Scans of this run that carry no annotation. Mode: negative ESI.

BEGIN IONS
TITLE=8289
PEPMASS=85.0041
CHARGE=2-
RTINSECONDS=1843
85.0042 100
57.9929 14
101.5616 2
53.6470 2
66.7241 2
95.3243 2
90.7863 2
66.5458 2
80.3361 2
61.4321 2
END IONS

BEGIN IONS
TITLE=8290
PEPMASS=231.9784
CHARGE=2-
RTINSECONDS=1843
59.0133 100
187.9886 7
END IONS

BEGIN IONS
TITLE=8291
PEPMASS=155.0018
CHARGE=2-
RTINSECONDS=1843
72.9928 100
139.8920 74
139.2297 66
111.0815 61
113.0609 60
172.9575 58
108.1690 52
51.1490 46
58.1030 44
END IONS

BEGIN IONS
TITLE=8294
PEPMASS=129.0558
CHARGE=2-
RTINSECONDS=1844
129.0558 100
59.0132 44
85.0657 34
57.0339 25
111.0452 20
85.0293 11
83.0500 7
137.6455 6
120.7759 5
148.9852 5
END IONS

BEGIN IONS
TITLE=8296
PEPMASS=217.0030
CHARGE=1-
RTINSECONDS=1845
59.0133 100
174.9926 43
217.0031 10
156.9995 2
END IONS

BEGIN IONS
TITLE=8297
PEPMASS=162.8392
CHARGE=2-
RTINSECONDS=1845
162.8393 100
119.0503 1
END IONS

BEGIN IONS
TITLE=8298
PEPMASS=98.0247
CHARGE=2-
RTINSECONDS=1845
98.0248 100
74.3036 1
90.2645 1
69.0785 1
64.3099 1
56.4026 1
93.3770 1
83.9327 1
103.4724 1
104.4900 1
END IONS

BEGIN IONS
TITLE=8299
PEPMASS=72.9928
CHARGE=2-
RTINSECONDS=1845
72.9927 100
87.1676 1
68.8233 1
59.8453 1
55.8428 1
85.2805 1
END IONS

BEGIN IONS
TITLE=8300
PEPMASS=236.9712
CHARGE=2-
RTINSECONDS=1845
59.0133 100
194.9818 51
133.9682 10
176.9713 9
177.9579 7
END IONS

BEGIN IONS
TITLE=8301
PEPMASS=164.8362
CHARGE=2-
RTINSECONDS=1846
164.8362 100
93.0344 1
118.8996 1
122.8942 1
76.1376 1
79.2813 1
88.7296 1
123.1403 1
111.7873 1
END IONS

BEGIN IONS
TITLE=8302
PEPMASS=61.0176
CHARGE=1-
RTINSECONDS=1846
61.0176 100
60.9881 8
60.9925 3
END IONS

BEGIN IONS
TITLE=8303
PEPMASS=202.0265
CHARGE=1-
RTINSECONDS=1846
59.0133 100
60.0166 11
202.0269 7
158.0366 6
END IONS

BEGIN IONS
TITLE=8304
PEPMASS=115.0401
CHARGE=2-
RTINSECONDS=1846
71.0498 100
115.0401 64
59.0133 21
97.0298 10
71.0135 10
73.0404 5
73.0292 3
107.7239 3
102.0391 3
103.6639 3
END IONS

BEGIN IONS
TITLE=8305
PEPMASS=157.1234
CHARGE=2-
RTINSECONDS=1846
157.1234 100
114.9887 18
59.0133 14
97.0658 9
139.0765 8
75.0084 7
113.0972 7
113.0609 3
154.9357 2
168.4187 2
END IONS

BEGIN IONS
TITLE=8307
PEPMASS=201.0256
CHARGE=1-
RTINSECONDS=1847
59.0133 100
157.0357 10
201.0256 8
159.0150 4
125.0972 3
END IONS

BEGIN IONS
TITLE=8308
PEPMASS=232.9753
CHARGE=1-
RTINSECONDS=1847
59.0133 100
188.9857 6
END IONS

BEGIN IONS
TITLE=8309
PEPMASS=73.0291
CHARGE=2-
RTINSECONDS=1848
73.0291 100
88.4675 1
78.5142 1
85.8917 1
51.5322 1
56.7849 1
52.7976 1
53.8561 1
END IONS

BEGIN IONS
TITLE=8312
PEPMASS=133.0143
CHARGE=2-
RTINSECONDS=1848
115.0037 100
133.0143 44
71.0134 37
72.9928 11
75.0083 5
89.0242 5
59.0132 2
END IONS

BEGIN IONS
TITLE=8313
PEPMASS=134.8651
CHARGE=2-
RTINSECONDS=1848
134.8654 100
135.0457 4
134.9756 1
135.0500 1
END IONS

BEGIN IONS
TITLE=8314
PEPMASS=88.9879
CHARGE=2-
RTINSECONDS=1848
59.0133 100
60.9925 37
88.9878 26
95.3719 5
66.7602 5
106.8365 5
68.1446 5
55.5441 5
60.1868 4
END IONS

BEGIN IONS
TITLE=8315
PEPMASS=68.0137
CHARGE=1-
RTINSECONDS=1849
68.0137 100
50.0029 50
65.9981 3
END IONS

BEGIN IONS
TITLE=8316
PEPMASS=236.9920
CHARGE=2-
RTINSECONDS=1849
59.0133 100
194.9818 54
176.9711 13
133.9681 10
177.9582 5
END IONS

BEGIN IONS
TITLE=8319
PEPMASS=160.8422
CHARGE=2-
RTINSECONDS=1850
160.8422 100
160.8928 1
END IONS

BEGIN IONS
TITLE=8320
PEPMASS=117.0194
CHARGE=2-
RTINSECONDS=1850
73.0291 100
117.0194 31
99.0088 9
59.0133 5
71.0498 3
END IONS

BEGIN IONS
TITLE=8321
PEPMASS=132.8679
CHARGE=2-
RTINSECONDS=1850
132.8680 100
115.0037 40
71.0134 18
89.0242 4
72.9928 4
59.0132 2
75.0085 1
END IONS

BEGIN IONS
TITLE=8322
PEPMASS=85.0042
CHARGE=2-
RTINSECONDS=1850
85.0041 100
57.9928 10
57.7645 2
59.6768 1
78.1405 1
58.2546 1
91.4921 1
52.6691 1
51.5466 1
END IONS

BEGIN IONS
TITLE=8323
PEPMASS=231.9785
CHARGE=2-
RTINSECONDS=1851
59.0133 100
187.9888 9
END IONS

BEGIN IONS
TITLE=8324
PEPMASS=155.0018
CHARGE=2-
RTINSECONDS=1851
151.1410 100
139.8933 79
91.3730 76
110.9425 74
78.9589 72
66.7402 72
78.3951 71
97.9449 70
96.8170 68
103.1031 65
END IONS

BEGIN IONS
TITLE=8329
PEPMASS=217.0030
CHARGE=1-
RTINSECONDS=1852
59.0133 100
174.9926 45
217.0031 10
END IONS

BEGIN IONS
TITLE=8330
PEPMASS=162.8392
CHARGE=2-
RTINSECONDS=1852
162.8393 100
119.0502 1
END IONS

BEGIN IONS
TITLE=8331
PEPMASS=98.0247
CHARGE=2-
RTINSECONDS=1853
98.0248 100
103.7456 1
65.9458 1
101.1452 1
78.1062 1
50.3873 1
53.1901 1
70.4637 1
69.2091 1
90.8366 1
END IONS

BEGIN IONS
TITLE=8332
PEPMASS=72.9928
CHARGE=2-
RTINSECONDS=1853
72.9927 100
61.3695 1
59.2122 1
77.5053 1
53.1638 1
53.7304 1
END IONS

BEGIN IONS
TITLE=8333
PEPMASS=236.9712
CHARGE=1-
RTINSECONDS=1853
59.0133 100
194.9818 54
133.9683 7
177.9580 7
176.9712 7
END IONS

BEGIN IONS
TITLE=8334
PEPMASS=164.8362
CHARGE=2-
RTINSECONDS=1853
164.8362 100
59.2556 1
113.5153 1
93.0347 1
111.6580 1
178.3543 1
END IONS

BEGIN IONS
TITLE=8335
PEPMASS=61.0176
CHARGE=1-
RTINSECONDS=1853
61.0176 100
60.9880 7
60.9926 3
END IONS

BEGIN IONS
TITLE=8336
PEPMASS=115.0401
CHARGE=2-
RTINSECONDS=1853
71.0498 100
115.0400 61
59.0133 23
71.0134 16
97.0294 13
91.6324 6
73.0404 4
117.8388 3
92.8543 3
106.3339 3
END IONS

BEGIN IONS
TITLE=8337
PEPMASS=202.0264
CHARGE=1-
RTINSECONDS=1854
59.0133 100
60.0166 12
202.0267 8
158.0363 5
160.0159 4
END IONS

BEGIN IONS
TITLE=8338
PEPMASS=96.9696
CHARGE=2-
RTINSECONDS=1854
78.9587 100
96.9696 22
END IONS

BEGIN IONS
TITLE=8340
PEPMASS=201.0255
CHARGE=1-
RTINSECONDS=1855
59.0133 100
157.0358 10
201.0257 9
159.0150 4
125.0973 3
END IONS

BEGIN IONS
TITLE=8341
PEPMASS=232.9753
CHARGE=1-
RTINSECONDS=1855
59.0133 100
188.9856 6
END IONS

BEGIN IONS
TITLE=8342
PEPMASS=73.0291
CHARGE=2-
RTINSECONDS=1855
73.0291 100
61.1542 2
89.6746 1
59.7600 1
65.8682 1
68.7397 1
62.8895 1
75.7831 1
54.8194 1
53.0739 1
END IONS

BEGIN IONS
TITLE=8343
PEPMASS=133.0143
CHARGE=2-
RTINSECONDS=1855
115.0037 100
133.0143 45
71.0135 44
72.9927 10
89.0244 8
59.0132 4
75.0084 4
END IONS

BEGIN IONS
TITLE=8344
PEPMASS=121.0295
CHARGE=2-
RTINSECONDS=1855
121.0296 100
93.0345 1
137.0117 1
101.9277 1
80.3320 1
127.8536 1
96.8519 1
109.8216 1
80.8949 1
82.6984 1
END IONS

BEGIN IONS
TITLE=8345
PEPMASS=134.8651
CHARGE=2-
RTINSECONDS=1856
134.8654 100
91.6322 1
76.3897 1
107.0504 1
138.9589 1
END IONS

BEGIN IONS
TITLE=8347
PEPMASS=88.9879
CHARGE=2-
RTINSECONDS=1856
59.0133 100
60.9926 57
88.9879 20
97.9402 5
65.4223 5
102.4833 5
76.4603 5
59.2557 5
72.9706 5
67.1465 4
END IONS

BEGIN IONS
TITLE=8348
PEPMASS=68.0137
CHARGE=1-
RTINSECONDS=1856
68.0137 100
50.0030 54
65.9981 1
END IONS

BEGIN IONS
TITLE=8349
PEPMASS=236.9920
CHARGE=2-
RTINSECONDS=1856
59.0133 100
194.9818 57
176.9711 10
133.9683 9
177.9580 6
152.9714 2
END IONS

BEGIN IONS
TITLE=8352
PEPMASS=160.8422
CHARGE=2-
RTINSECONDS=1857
160.8422 100
125.9000 1
END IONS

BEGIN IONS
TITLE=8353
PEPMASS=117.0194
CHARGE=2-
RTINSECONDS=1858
73.0291 100
117.0194 28
99.0088 9
59.0133 4
71.0499 2
END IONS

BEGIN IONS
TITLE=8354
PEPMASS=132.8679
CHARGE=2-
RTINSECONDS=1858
132.8679 100
115.0037 38
71.0134 19
72.9927 3
89.0242 3
59.0132 2
76.9698 1
END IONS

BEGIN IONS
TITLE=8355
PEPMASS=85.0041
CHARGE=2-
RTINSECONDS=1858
85.0042 100
57.9929 12
50.9425 1
72.0774 1
55.4431 1
52.0586 1
68.6622 1
68.8807 1
58.1629 1
61.2381 1
END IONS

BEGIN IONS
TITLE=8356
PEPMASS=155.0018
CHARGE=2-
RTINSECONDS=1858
139.8925 100
151.9080 87
143.3860 79
172.9585 79
111.0453 78
137.0244 77
89.1091 70
158.2668 67
108.8057 65
67.3646 59
END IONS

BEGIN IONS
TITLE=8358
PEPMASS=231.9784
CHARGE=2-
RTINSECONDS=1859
59.0133 100
187.9888 9
91.6326 3
END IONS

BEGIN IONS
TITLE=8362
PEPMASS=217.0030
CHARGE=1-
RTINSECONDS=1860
59.0133 100
174.9926 42
217.0031 9
END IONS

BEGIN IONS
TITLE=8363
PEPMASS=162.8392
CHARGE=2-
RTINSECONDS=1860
162.8392 100
119.0500 1
END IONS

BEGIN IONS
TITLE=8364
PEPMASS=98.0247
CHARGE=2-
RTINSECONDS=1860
98.0247 100
107.4173 1
96.3882 1
85.6823 1
66.4098 1
62.9178 1
70.2215 1
53.0538 1
65.0651 1
END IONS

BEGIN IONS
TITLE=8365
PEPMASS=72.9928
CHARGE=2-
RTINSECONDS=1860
72.9928 100
57.7687 1
59.8624 1
70.3722 1
60.6377 1
51.3220 1
83.9885 1
75.1714 1
60.7222 1
52.9664 1
END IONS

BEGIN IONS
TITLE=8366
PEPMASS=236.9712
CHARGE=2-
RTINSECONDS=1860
59.0133 100
194.9819 59
133.9682 9
176.9713 8
177.9580 7
END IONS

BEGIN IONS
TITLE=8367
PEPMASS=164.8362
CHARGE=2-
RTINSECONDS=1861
164.8362 100
137.0245 1
123.0452 1
149.0096 1
96.7066 1
123.0566 1
93.0344 1
118.4328 1
173.2075 1
102.9744 1
END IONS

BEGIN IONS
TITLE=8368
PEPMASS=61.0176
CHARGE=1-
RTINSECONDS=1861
61.0176 100
60.9881 7
60.9926 3
END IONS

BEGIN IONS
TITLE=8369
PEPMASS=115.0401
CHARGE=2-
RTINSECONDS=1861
71.0498 100
115.0402 50
59.0133 20
97.0295 11
71.0134 11
73.0404 5
103.2387 3
91.6335 3
131.1134 3
89.1497 3
END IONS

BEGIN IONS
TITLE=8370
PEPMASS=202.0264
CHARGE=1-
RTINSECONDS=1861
59.0133 100
60.0166 11
158.0365 8
202.0265 7
159.8942 3
END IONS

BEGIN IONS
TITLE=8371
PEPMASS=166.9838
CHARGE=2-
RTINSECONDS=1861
166.9839 100
148.9733 82
184.9946 6
138.9525 6
END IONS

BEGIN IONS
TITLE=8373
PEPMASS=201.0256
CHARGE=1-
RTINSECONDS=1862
59.0133 100
157.0357 9
201.0257 7
159.0150 4
125.0973 3
END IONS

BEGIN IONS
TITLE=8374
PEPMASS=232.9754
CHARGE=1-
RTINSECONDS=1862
59.0133 100
188.9857 5
END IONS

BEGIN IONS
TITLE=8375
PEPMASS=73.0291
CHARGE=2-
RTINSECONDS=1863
73.0291 100
74.9801 1
70.2711 1
63.6637 1
80.3197 1
57.2529 1
59.9494 1
74.5556 1
53.2241 1
END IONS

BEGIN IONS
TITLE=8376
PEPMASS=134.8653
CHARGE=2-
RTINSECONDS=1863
134.8655 100
76.9694 1
91.0551 1
END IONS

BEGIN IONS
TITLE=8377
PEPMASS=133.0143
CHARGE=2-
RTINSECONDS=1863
115.0037 100
133.0143 48
71.0135 46
72.9928 11
89.0242 6
59.0133 4
END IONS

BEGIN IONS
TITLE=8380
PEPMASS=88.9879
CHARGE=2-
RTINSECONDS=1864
59.0133 100
60.9926 57
88.9879 26
72.3016 6
91.3895 5
64.5315 5
102.8083 5
106.0879 4
78.8625 4
54.9069 4
END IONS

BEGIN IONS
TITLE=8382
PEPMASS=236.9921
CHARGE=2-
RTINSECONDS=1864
59.0133 100
194.9818 51
176.9713 11
133.9682 8
177.9583 6
END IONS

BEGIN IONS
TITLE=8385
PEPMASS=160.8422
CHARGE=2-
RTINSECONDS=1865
160.8423 100
160.8928 2
160.9145 2
END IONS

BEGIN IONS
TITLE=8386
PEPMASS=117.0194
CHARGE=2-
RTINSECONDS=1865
73.0291 100
117.0194 29
99.0088 9
59.0133 4
71.0498 2
END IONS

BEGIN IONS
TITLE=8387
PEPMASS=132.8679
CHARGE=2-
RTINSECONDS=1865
132.8680 100
115.0037 44
71.0135 20
89.0242 4
72.9927 3
59.0134 2
75.0084 1
END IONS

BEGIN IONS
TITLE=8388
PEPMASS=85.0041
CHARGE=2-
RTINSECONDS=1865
85.0042 100
57.9928 9
72.4510 1
102.9622 1
71.5586 1
83.2492 1
81.4310 1
END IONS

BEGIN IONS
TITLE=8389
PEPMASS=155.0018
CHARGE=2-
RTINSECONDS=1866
172.9581 100
137.0612 64
111.0452 58
78.8242 51
90.8723 50
163.4853 49
61.4669 49
101.2302 48
56.2843 45
97.6436 45
END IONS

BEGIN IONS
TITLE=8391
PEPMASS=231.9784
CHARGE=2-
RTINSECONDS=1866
59.0133 100
187.9890 9
END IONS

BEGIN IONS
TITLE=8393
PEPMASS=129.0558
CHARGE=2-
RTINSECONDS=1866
129.0558 100
59.0133 54
57.0340 28
111.0453 28
85.0657 25
83.0499 11
85.0294 8
126.3411 5
52.2229 5
75.3364 5
END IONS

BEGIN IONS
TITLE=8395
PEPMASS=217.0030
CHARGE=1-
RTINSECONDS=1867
59.0133 100
174.9926 42
217.0031 9
156.9996 2
END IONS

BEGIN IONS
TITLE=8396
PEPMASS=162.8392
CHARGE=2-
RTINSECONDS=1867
162.8393 100
119.0503 1
END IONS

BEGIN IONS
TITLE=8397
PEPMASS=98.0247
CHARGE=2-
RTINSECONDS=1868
98.0247 100
70.0294 1
69.1460 1
100.5500 1
77.4061 1
51.6492 1
70.8944 1
50.9901 1
50.7472 1
52.2236 1
END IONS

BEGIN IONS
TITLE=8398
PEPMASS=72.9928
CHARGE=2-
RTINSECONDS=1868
72.9927 100
56.6348 1
66.2725 1
57.7258 1
55.7583 1
50.5462 1
55.9761 1
51.5714 1
END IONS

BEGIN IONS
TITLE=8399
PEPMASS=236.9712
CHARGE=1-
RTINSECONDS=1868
59.0133 100
194.9818 57
176.9712 9
133.9683 9
177.9581 6
END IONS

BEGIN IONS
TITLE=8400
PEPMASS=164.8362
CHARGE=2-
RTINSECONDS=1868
164.8362 100
93.0345 1
134.7501 1
121.0298 1
173.6067 1
142.3916 1
88.1128 1
58.0127 1
101.5097 1
END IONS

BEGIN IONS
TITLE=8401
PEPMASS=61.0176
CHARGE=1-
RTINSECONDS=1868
61.0176 100
60.9881 8
60.9926 4
END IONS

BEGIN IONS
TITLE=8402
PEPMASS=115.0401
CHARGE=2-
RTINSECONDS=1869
71.0498 100
115.0402 56
59.0133 26
71.0134 15
97.0294 13
91.6334 5
73.0404 4
120.7474 3
97.0123 3
74.1266 3
END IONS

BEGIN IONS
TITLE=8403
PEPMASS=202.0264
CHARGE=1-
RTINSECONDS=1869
59.0133 100
60.0166 13
202.0267 6
158.0365 6
END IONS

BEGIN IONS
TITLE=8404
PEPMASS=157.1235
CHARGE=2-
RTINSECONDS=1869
157.1235 100
114.9888 17
97.0659 11
59.0133 11
113.0973 8
139.0765 8
75.0083 3
113.0606 2
112.9225 2
162.8476 2
END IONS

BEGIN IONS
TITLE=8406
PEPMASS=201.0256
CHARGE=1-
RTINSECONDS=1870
59.0133 100
157.0358 9
201.0257 7
159.0151 4
125.0973 2
END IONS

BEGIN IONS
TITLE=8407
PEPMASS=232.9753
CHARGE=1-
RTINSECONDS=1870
59.0133 100
188.9856 5
END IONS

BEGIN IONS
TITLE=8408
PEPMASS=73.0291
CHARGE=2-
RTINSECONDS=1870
73.0291 100
89.7969 2
83.0508 1
78.7367 1
76.3382 1
65.8698 1
60.8257 1
84.6406 1
81.8462 1
50.5175 1
END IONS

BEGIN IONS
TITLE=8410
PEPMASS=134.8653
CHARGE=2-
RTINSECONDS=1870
134.8654 100
76.9698 1
94.9805 1
138.5926 1
END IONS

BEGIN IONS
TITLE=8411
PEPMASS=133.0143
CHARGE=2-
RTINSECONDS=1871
115.0037 100
71.0134 45
133.0144 43
72.9927 12
89.0244 8
59.0132 4
END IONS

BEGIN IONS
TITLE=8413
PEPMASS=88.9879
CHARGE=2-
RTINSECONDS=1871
59.0133 100
60.9926 40
88.9878 20
91.6321 6
93.4405 5
99.4753 5
107.0819 5
84.7225 4
63.5222 4
END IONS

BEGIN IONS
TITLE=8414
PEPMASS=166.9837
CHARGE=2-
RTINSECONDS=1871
166.9838 100
148.9732 69
138.9525 5
184.9942 5
123.0816 2
END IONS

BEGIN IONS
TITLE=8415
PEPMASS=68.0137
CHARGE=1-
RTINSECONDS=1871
68.0137 100
50.0030 65
65.9981 3
END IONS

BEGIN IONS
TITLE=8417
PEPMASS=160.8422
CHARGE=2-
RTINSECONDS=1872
160.8422 100
160.8928 1
160.9142 1
END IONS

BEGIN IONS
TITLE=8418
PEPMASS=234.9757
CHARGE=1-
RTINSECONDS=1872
59.0133 100
131.9728 9
175.9627 6
END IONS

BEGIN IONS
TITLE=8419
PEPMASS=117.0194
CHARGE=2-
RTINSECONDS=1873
73.0291 100
117.0194 29
99.0088 10
59.0133 5
71.0498 3
END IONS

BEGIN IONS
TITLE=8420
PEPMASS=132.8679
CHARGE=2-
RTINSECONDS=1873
132.8679 100
115.0037 40
71.0134 17
89.0243 4
72.9928 4
59.0132 3
75.0084 2
END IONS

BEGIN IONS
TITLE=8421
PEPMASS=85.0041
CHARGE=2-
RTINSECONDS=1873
85.0041 100
57.9928 12
76.5983 2
102.8321 2
80.8077 2
57.4691 2
52.7644 1
END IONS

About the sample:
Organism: Mus musculus
Mass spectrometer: Thermo Exactive Plus Orbitrap
Time: 9 h
Treatment: cystine starvation plus LPS
Material: bone marrow-derived macrophages
Genotype: wild type
Method: HILIC, negative mode
Sample: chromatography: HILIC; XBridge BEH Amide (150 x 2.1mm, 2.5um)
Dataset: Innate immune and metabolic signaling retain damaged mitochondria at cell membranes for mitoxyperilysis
